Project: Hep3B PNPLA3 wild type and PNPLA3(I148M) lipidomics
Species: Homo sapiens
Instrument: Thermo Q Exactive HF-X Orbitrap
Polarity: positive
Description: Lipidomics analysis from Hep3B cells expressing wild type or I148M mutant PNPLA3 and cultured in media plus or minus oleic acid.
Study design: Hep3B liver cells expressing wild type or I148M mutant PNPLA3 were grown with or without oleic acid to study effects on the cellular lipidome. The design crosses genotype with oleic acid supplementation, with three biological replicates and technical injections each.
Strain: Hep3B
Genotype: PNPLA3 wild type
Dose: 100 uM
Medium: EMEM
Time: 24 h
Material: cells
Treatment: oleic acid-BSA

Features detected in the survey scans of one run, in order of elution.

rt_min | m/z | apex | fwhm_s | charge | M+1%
13.77 | 538.5387 | 6.0e5 | 62 | - | -
13.79 | 1223.9765 | 1.1e6 | 7 | 1 | 83
13.79 | 712.5879 | 7.4e5 | 6 | 1 | 72
13.80 | 1263.8301 | 2.3e6 | 6 | 1 | 71
13.80 | 774.5348 | 8.1e5 | 12 | - | -
13.80 | 723.5105 | 6.7e5 | 72 | - | -
13.82 | 822.5980 | 5.4e6 | 11 | 1 | 48
13.83 | 771.6372 | 1.3e6 | 26 | 1 | 63
13.85 | 886.6289 | 6.1e5 | 16 | 1 | 63
13.86 | 890.6375 | 2.1e6 | 8 | 1 | 53
13.86 | 847.6900 | 6.0e5 | 12 | 1 | 62
13.86 | 810.6827 | 5.7e5 | 8 | - | -
13.86 | 918.6875 | 5.6e5 | 7 | 1 | 50
13.86 | 641.5489 | 5.6e5 | 5 | - | -
13.88 | 970.7188 | 2.6e6 | 7 | 1 | 58
13.88 | 551.5589 | 6.0e5 | 6 | - | -
13.89 | 794.6056 | 5.6e6 | 18 | 1 | 52
13.89 | 1106.7562 | 2.5e6 | 7 | 1 | 73
13.89 | 992.7005 | 7.5e5 | 5 | 1 | 57
13.89 | 1123.7823 | 5.7e5 | 6 | 1 | 62
13.91 | 820.6218 | 3.5e6 | 26 | 1 | 62
13.91 | 1181.0393 | 3.2e6 | 6 | 1 | 66
13.91 | 778.5752 | 3.1e6 | 7 | 1 | 47
13.91 | 610.5869 | 2.8e6 | 6 | 1 | 44
13.91 | 824.6144 | 2.2e6 | 20 | 1 | 53
13.91 | 842.5913 | 1.5e6 | 10 | 1 | 44
13.91 | 604.5064 | 1.3e6 | 7 | 1 | 43
13.91 | 1154.0758 | 1.1e6 | 5 | 1 | 70
13.91 | 264.2685 | 8.8e5 | 6 | - | -
13.92 | 530.5295 | 9.6e5 | 6 | 1 | 30
13.94 | 1207.0552 | 1.9e6 | 5 | 1 | 68
13.95 | 1234.0185 | 2.3e6 | 6 | 1 | 80
13.95 | 826.6309 | 1.2e6 | 28 | - | -
13.95 | 496.4205 | 9.4e5 | 79 | - | -
13.95 | 658.5960 | 9.2e5 | 21 | - | -
13.95 | 384.3256 | 5.7e5 | 60 | - | -
13.97 | 337.2735 | 3.4e6 | 8 | 1 | 29
13.97 | 619.5297 | 1.3e6 | 7 | 1 | 44
13.98 | 657.4854 | 7.2e6 | 7 | 1 | 35
13.98 | 339.2893 | 3.4e6 | 7 | - | -
13.98 | 1260.0339 | 3.1e6 | 6 | 1 | 87
13.98 | 601.5189 | 3.1e6 | 7 | 1 | 46
13.98 | 684.6112 | 1.0e6 | 42 | - | -
14.00 | 663.5666 | 8.0e5 | 7 | 1 | 56
14.00 | 704.6306 | 7.3e5 | 53 | - | -
14.00 | 1052.6905 | 6.2e5 | 7 | 1 | 70
14.00 | 452.3944 | 5.8e5 | 65 | - | -
14.01 | 1237.8146 | 2.2e6 | 6 | 1 | 75
14.01 | 468.3893 | 7.3e5 | 69 | - | -
14.01 | 719.6497 | 7.1e5 | 42 | - | -
14.03 | 666.6015 | 1.0e6 | 59 | - | -
14.03 | 1011.9060 | 1.0e6 | 17 | 1 | 77
14.03 | 668.6169 | 9.5e5 | 61 | - | -
14.03 | 730.6606 | 7.5e5 | 25 | - | -
14.03 | 717.6130 | 5.6e5 | 60 | - | -
14.05 | 707.6053 | 1.7e6 | 27 | 1 | 48
14.05 | 1005.8566 | 1.4e6 | 28 | - | -
14.05 | 1028.9183 | 1.0e6 | 26 | - | -
14.06 | 723.6016 | 3.7e6 | 29 | 1 | 54
14.06 | 352.2456 | 6.7e5 | 33 | - | -
14.06 | 725.6871 | 6.5e5 | 28 | - | -
14.08 | 745.6556 | 3.8e6 | 26 | 1 | 36
14.08 | 822.5986 | 3.0e6 | 8 | 1 | 61
14.08 | 274.2739 | 2.2e6 | 55 | - | -
14.08 | 729.6611 | 2.0e6 | 26 | - | -
14.08 | 665.6551 | 1.9e6 | 69 | 1 | 54
14.08 | 271.1515 | 7.9e5 | 27 | - | -
14.09 | 944.7029 | 1.3e6 | 6 | 1 | 60
14.09 | 1027.9127 | 1.3e6 | 25 | - | -
14.11 | 818.5662 | 1.9e6 | 7 | 1 | 48
14.11 | 641.5976 | 1.1e6 | 9 | 1 | 60
14.11 | 665.5116 | 7.6e5 | 6 | - | -
14.12 | 658.6245 | 9.3e5 | 14 | 1 | 48
14.14 | 772.6213 | 2.9e6 | 18 | 1 | 53
14.14 | 768.5881 | 1.8e6 | 25 | 1 | 48
14.14 | 655.5656 | 1.4e6 | 7 | 1 | 47
14.14 | 640.5628 | 1.0e6 | 5 | 1 | 44
14.14 | 600.5713 | 6.8e5 | 6 | 1 | 40
14.15 | 846.6001 | 7.8e6 | 7 | 1 | 58
14.15 | 703.6259 | 2.9e6 | 61 | - | -
14.15 | 313.3210 | 8.7e5 | 61 | - | -
14.15 | 369.3513 | 8.7e5 | 9 | - | -
14.15 | 618.5816 | 6.7e5 | 7 | 1 | 41
14.15 | 708.5024 | 5.4e5 | 13 | - | -
14.17 | 691.5272 | 1.9e6 | 8 | 1 | 48
14.17 | 712.5872 | 1.3e6 | 5 | 1 | 50
14.17 | 717.5425 | 1.1e6 | 6 | - | -
14.17 | 633.5814 | 1.1e6 | 7 | 1 | 50
14.17 | 700.6067 | 6.4e5 | 53 | - | -
14.17 | 841.6407 | 6.2e5 | 11 | - | -
14.18 | 792.5510 | 3.3e6 | 6 | 1 | 44
14.18 | 888.6470 | 2.6e6 | 11 | 1 | 61
14.18 | 629.5502 | 2.6e6 | 7 | 1 | 48
14.18 | 686.5742 | 1.9e6 | 9 | 1 | 49
14.18 | 910.6359 | 1.3e6 | 6 | 1 | 51
14.18 | 860.6143 | 1.0e6 | 11 | 1 | 62
14.18 | 732.5897 | 7.4e5 | 17 | - | -
14.18 | 827.6337 | 7.1e5 | 25 | - | -
14.18 | 742.5725 | 6.0e5 | 28 | - | -
14.18 | 868.2016 | 5.8e5 | 8 | 1 | 76
14.20 | 1120.7715 | 1.4e6 | 6 | 1 | 63
14.20 | 1353.8628 | 1.0e6 | 7 | 1 | 83
14.20 | 683.6570 | 7.6e5 | 46 | - | -
14.20 | 866.2018 | 5.7e5 | 12 | - | -
14.23 | 807.6346 | 3.8e6 | 10 | 1 | 55
14.24 | 796.6208 | 6.4e6 | 13 | 1 | 49
14.24 | 574.5554 | 4.3e6 | 6 | 1 | 43
14.24 | 614.5480 | 3.7e6 | 6 | 1 | 37
14.24 | 890.6624 | 2.4e6 | 13 | 1 | 59
14.24 | 822.6371 | 2.0e6 | 13 | 1 | 60
14.24 | 863.6342 | 8.0e5 | 10 | - | -
14.24 | 1429.1186 | 7.7e5 | 9 | - | -
14.24 | 716.5525 | 7.3e5 | 73 | - | -
14.26 | 592.5661 | 4.0e6 | 6 | 1 | 44
14.26 | 672.5252 | 9.4e5 | 82 | - | -
14.26 | 946.5711 | 9.2e5 | 11 | 1 | 37
14.26 | 1152.7998 | 8.2e5 | 6 | 1 | 85
14.26 | 1558.1771 | 8.2e5 | 9 | - | -
14.27 | 849.6174 | 1.2e6 | 9 | - | -
14.27 | 660.5560 | 1.0e6 | 7 | - | -
14.27 | 758.6054 | 8.3e5 | 33 | - | -
14.27 | 788.2002 | 6.2e5 | 5 | - | -
14.29 | 610.5399 | 3.8e6 | 6 | 1 | 40
14.29 | 570.5470 | 1.4e6 | 7 | - | -
14.29 | 878.5861 | 1.2e6 | 11 | - | -
14.29 | 626.5133 | 1.1e6 | 6 | - | -
14.29 | 788.4796 | 8.8e5 | 6 | - | -
14.29 | 619.5293 | 6.0e5 | 5 | - | -
14.30 | 826.5723 | 4.6e6 | 14 | 1 | 48
14.30 | 781.6199 | 3.7e6 | 12 | 1 | 57
14.30 | 820.5851 | 2.9e6 | 8 | 1 | 49
14.30 | 1398.1494 | 2.8e6 | 7 | 1 | 77
14.30 | 1198.0883 | 1.1e6 | 4 | 1 | 86
14.30 | 862.6301 | 1.1e6 | 11 | - | -
14.30 | 1372.1315 | 1.0e6 | 4 | - | -
14.30 | 938.6762 | 9.3e5 | 5 | - | -
14.30 | 681.5805 | 8.2e5 | 6 | - | -
14.30 | 659.5118 | 7.1e5 | 7 | - | -
14.32 | 605.5830 | 4.6e6 | 6 | 1 | 49
14.32 | 346.3328 | 1.7e6 | 4 | - | -
14.32 | 299.2576 | 1.5e6 | 6 | - | -
14.32 | 1424.1631 | 1.2e6 | 5 | - | -
14.32 | 799.6054 | 8.8e5 | 13 | - | -
14.33 | 667.5261 | 1.2e6 | 5 | - | -
14.33 | 800.5551 | 1.1e6 | 9 | - | -
14.33 | 645.5447 | 9.1e5 | 4 | - | -
14.33 | 879.5879 | 7.8e5 | 10 | - | -
14.35 | 662.5717 | 3.7e6 | 7 | 1 | 60
14.35 | 852.5877 | 2.8e6 | 10 | - | -
14.35 | 1550.2064 | 2.2e6 | 12 | 1 | 90
14.35 | 579.5339 | 1.4e6 | 7 | - | -
14.35 | 1391.1045 | 9.5e5 | 9 | - | -
14.35 | 738.6233 | 6.3e5 | 4 | - | -
14.36 | 1602.2413 | 4.0e6 | 14 | - | -
14.36 | 756.6350 | 1.9e6 | 8 | 1 | 51
14.36 | 598.5400 | 1.0e6 | 8 | - | -
14.36 | 1610.2101 | 8.6e5 | 6 | 1 | 124
14.38 | 833.6510 | 6.5e6 | 27 | - | -
14.38 | 1576.2251 | 4.4e6 | 22 | 1 | 97
14.38 | 789.6848 | 3.6e6 | 24 | - | -
14.38 | 818.6426 | 2.3e6 | 17 | - | -
14.38 | 788.7511 | 1.3e6 | 11 | - | -
14.38 | 768.7935 | 1.0e6 | 13 | - | -
14.38 | 818.4694 | 7.6e5 | 3 | - | -
14.39 | 631.5654 | 7.7e6 | 7 | 1 | 47
14.39 | 1586.2090 | 2.8e6 | 8 | 1 | 112
14.39 | 853.5884 | 1.1e6 | 17 | - | -
14.39 | 214.4696 | 1.0e6 | 9 | - | -
14.39 | 859.6711 | 7.1e5 | 10 | - | -
14.41 | 794.5669 | 3.9e6 | 7 | 1 | 47
14.41 | 807.8745 | 2.4e6 | 12 | 1 | 50
14.41 | 821.4700 | 2.3e6 | 13 | - | -
14.41 | 890.6351 | 1.8e6 | 5 | 1 | 59
14.41 | 1544.1615 | 1.7e6 | 8 | 1 | 90
14.41 | 783.1710 | 1.5e6 | 16 | - | -
14.41 | 1552.2135 | 1.4e6 | 11 | - | -
14.41 | 822.4852 | 1.4e6 | 13 | - | -
14.41 | 203.6543 | 1.3e6 | 16 | - | -
14.41 | 571.4608 | 9.0e5 | 87 | - | -
14.41 | 812.7136 | 8.0e5 | 4 | - | -
14.41 | 804.9504 | 6.7e5 | 10 | - | -
14.41 | 203.9055 | 6.5e5 | 11 | - | -
14.42 | 795.1314 | 2.8e6 | 14 | - | -
14.42 | 814.5411 | 2.7e6 | 16 | - | -
14.42 | 789.5336 | 2.1e6 | 11 | - | -
14.42 | 1628.2542 | 1.9e6 | 12 | 1 | 85
14.42 | 796.1461 | 1.4e6 | 14 | - | -
14.42 | 766.6121 | 1.1e6 | 13 | - | -
14.42 | 756.4808 | 8.4e5 | 11 | - | -
14.42 | 302.7906 | 7.9e5 | 21 | - | -
14.42 | 1624.2184 | 7.7e5 | 16 | - | -
14.43 | 1560.1933 | 7.2e6 | 11 | 1 | 96
14.43 | 818.5903 | 5.0e6 | 26 | 1 | 44
14.43 | 1518.1451 | 4.4e6 | 6 | 1 | 107
14.43 | 1603.2449 | 4.3e6 | 16 | 1 | 57
14.43 | 834.6531 | 3.3e6 | 22 | 1 | 31
14.43 | 788.7256 | 2.1e6 | 13 | - | -
14.43 | 1558.2360 | 1.2e6 | 8 | - | -
14.43 | 793.6291 | 7.1e5 | 9 | - | -
14.43 | 814.2096 | 5.9e5 | 8 | - | -
